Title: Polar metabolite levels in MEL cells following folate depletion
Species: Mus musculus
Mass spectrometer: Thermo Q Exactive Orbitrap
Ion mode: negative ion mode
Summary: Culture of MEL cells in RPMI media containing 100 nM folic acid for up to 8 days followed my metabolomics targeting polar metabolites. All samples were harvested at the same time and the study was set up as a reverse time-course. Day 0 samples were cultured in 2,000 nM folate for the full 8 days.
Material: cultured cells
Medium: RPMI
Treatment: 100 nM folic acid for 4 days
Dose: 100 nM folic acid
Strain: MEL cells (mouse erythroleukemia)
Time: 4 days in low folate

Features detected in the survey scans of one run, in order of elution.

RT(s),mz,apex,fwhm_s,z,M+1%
641,125.900,1.3e5,14,-,-
641,200.021,8.9e4,30,-,-
641,167.998,5.7e4,12,-,-
641,405.046,5.3e4,14,-,-
641,341.074,4.8e4,16,-,-
641,117.056,3.6e4,14,-,-
641,173.082,3.2e4,12,-,-
643,406.033,2.5e5,16,-,-
643,219.063,2.0e5,14,-,-
643,451.051,1.7e5,12,-,-
643,426.058,1.7e5,16,-,-
643,201.052,1.6e5,14,-,-
643,326.990,1.4e5,12,-,-
643,322.045,9.5e4,14,-,-
643,310.980,7.9e4,14,-,-
643,294.985,7.1e4,9,-,-
643,204.999,6.0e4,14,-,-
643,417.093,5.6e4,12,-,-
643,336.328,5.3e4,14,-,-
643,127.052,4.7e4,9,-,-
643,159.067,3.8e4,9,-,-
645,307.008,5.0e5,12,-,-
645,103.004,3.8e5,14,-,-
645,502.953,3.2e5,13,1,17
645,250.973,3.0e5,14,2,20
645,424.043,1.8e5,16,-,-
645,423.024,1.6e5,16,1,22
645,366.975,1.2e5,9,-,-
645,261.027,1.0e5,21,-,-
645,253.218,9.9e4,53,-,-
645,198.918,9.6e4,12,-,-
645,252.925,7.2e4,9,-,-
645,245.007,6.3e4,9,-,-
645,265.148,6.2e4,30,-,-
645,125.036,5.2e4,25,-,-
645,190.973,5.0e4,12,-,-
648,174.947,5.4e5,18,-,-
648,480.983,4.6e5,14,-,-
648,216.929,4.4e5,16,-,-
648,292.924,4.2e5,12,-,-
648,314.906,3.3e5,12,-,-
648,254.914,2.6e5,18,-,-
648,98.974,2.2e5,18,-,-
648,246.074,1.3e5,12,-,-
648,280.036,1.1e5,16,-,-
648,401.017,1.1e5,12,-,-
648,404.056,9.7e4,18,-,-
648,232.925,9.6e4,21,-,-
648,266.089,8.1e4,16,-,-
648,228.063,5.4e4,12,-,-
648,519.053,5.3e4,18,-,-
648,154.015,4.8e4,9,-,-
648,158.945,4.7e4,9,-,-
648,510.861,3.6e4,9,-,-
650,118.952,3.1e5,18,-,-
650,273.002,2.8e5,18,-,-
650,412.884,2.7e5,12,-,-
650,136.950,2.6e5,28,-,-
650,136.963,1.5e5,16,-,-
650,96.973,1.4e5,12,-,-
650,96.966,1.3e5,12,-,-
650,334.881,1.3e5,12,-,-
650,261.038,1.2e5,9,-,-
650,512.824,9.8e4,8,-,-
650,270.987,9.1e4,14,-,-
650,91.022,6.4e4,25,-,-
650,414.847,6.3e4,9,-,-
650,96.960,6.0e4,18,-,-
650,96.945,4.2e4,12,-,-
652,332.032,4.3e5,14,-,-
652,133.008,3.4e5,9,-,-
652,96.978,2.4e5,69,-,-
652,230.992,2.4e5,14,-,-
652,386.017,2.3e5,14,-,-
652,403.557,1.9e5,14,-,-
652,382.552,1.3e5,14,-,-
652,254.698,1.3e5,14,-,-
652,129.056,1.2e5,113,-,-
652,345.024,1.1e5,25,-,-
652,180.952,1.1e5,16,-,-
652,377.015,1.1e5,14,-,-
652,133.002,1.1e5,12,-,-
652,314.994,1.0e5,14,-,-
652,355.043,8.3e4,14,-,-
652,475.032,6.2e4,9,-,-
652,156.949,6.0e4,12,-,-
652,593.091,5.3e4,9,-,-
652,114.020,4.9e4,12,-,-
652,503.059,4.0e4,7,-,-
652,509.093,2.6e4,7,-,-
655,308.993,5.0e5,9,-,-
655,348.027,3.2e5,12,-,-
655,350.042,2.9e5,14,-,-
655,238.978,2.3e5,12,-,-
655,386.971,1.7e5,9,-,-
655,154.997,1.7e5,14,-,-
655,252.974,1.6e5,12,-,-
655,266.968,1.3e5,12,-,-
655,744.088,1.3e5,9,-,-
655,72.993,1.2e5,16,-,-
655,629.139,1.1e5,14,-,-
655,299.016,1.1e5,9,-,-
655,159.011,1.1e5,9,-,-
655,401.031,1.0e5,9,-,-
655,303.013,9.6e4,9,-,-
655,125.901,9.4e4,23,-,-
655,272.948,8.4e4,12,-,-
655,378.982,7.7e4,18,-,-
655,177.005,7.1e4,18,-,-
655,119.017,7.1e4,12,-,-
655,236.903,5.9e4,12,-,-
655,336.328,5.2e4,14,-,-
657,260.026,4.4e5,23,-,-
657,133.021,3.9e5,14,-,-
657,316.955,2.9e5,9,-,-
657,133.056,2.6e5,7,-,-
657,157.124,2.1e5,428,-,-
657,387.011,1.9e5,16,-,-
657,723.917,1.3e5,14,-,-
657,201.039,1.1e5,11,-,-
657,325.042,9.8e4,16,-,-
657,260.126,7.9e4,9,-,-
657,366.070,7.9e4,14,-,-
657,152.036,7.7e4,132,-,-
657,269.249,6.9e4,14,-,-
657,113.000,6.1e4,44,-,-
657,128.033,6.0e4,9,-,-
657,348.038,5.4e4,12,-,-
659,321.064,4.9e5,11,-,-
659,161.046,3.1e5,21,-,-
659,277.034,2.0e5,11,-,-
659,353.508,1.9e5,9,-,-
659,235.992,1.8e5,14,-,-
659,314.966,1.8e5,11,-,-
659,445.055,1.7e5,14,-,-
659,235.014,1.3e5,14,-,-
659,80.965,8.6e4,16,-,-
659,442.088,7.4e4,25,-,-
659,91.022,6.4e4,9,-,-
659,188.972,6.1e4,9,-,-
659,127.040,5.3e4,16,-,-
659,166.023,5.3e4,23,-,-
662,228.028,3.2e5,16,-,-
662,708.027,2.8e5,11,-,-
662,152.928,2.1e5,34,-,-
662,588.983,1.2e5,16,-,-
662,551.939,1.1e5,14,-,-
662,351.058,1.1e5,16,-,-
662,617.994,1.1e5,11,-,-
662,293.986,6.5e4,11,-,-
662,525.966,3.8e4,9,-,-
664,770.478,5.1e5,11,-,-
664,565.964,4.6e5,11,-,-
664,312.465,3.8e5,14,2,27
664,576.949,3.6e5,14,2,57
664,278.952,2.8e5,14,-,-
664,311.470,2.7e5,11,-,-
664,74.994,2.5e5,18,-,-
664,770.980,2.3e5,11,-,-
664,281.464,1.8e5,11,-,-
664,506.040,1.7e5,11,-,-
664,566.464,1.5e5,9,-,-
664,509.948,1.4e5,11,-,-
664,641.916,1.3e5,14,-,-
664,567.940,1.2e5,9,-,-
664,584.938,1.0e5,9,-,-
664,573.952,9.9e4,9,-,-
664,282.449,8.9e4,14,-,-
664,291.455,8.4e4,11,-,-
664,505.929,7.1e4,11,-,-
664,118.999,7.0e4,39,-,-
664,570.965,6.2e4,11,-,-
664,130.015,6.1e4,11,-,-
664,102.020,5.6e4,60,-,-
664,501.219,5.3e4,11,-,-
666,549.940,4.7e5,16,1,28
666,392.905,4.4e5,14,1,13
666,561.949,4.2e5,14,-,-
666,535.038,3.8e5,14,-,-
666,264.976,3.7e5,14,2,32
666,587.982,3.4e5,16,-,-
666,203.068,3.1e5,16,-,-
666,792.052,2.6e5,11,-,-
666,476.991,2.5e5,11,-,-
666,558.914,2.4e5,14,-,-
666,383.028,2.1e5,18,-,-
666,293.487,2.0e5,14,-,-
666,789.451,2.0e5,9,-,-
666,603.967,2.0e5,16,-,-
666,538.949,1.9e5,11,-,-
666,307.032,1.8e5,25,-,-
666,583.918,1.8e5,14,-,-
666,525.465,1.6e5,14,-,-
666,814.021,1.5e5,11,-,-
666,792.451,1.4e5,9,2,61
666,271.966,1.3e5,9,-,-
666,260.861,1.3e5,14,-,-
666,532.449,1.1e5,9,-,-
666,282.463,1.1e5,11,-,-
666,126.500,1.1e5,14,-,-
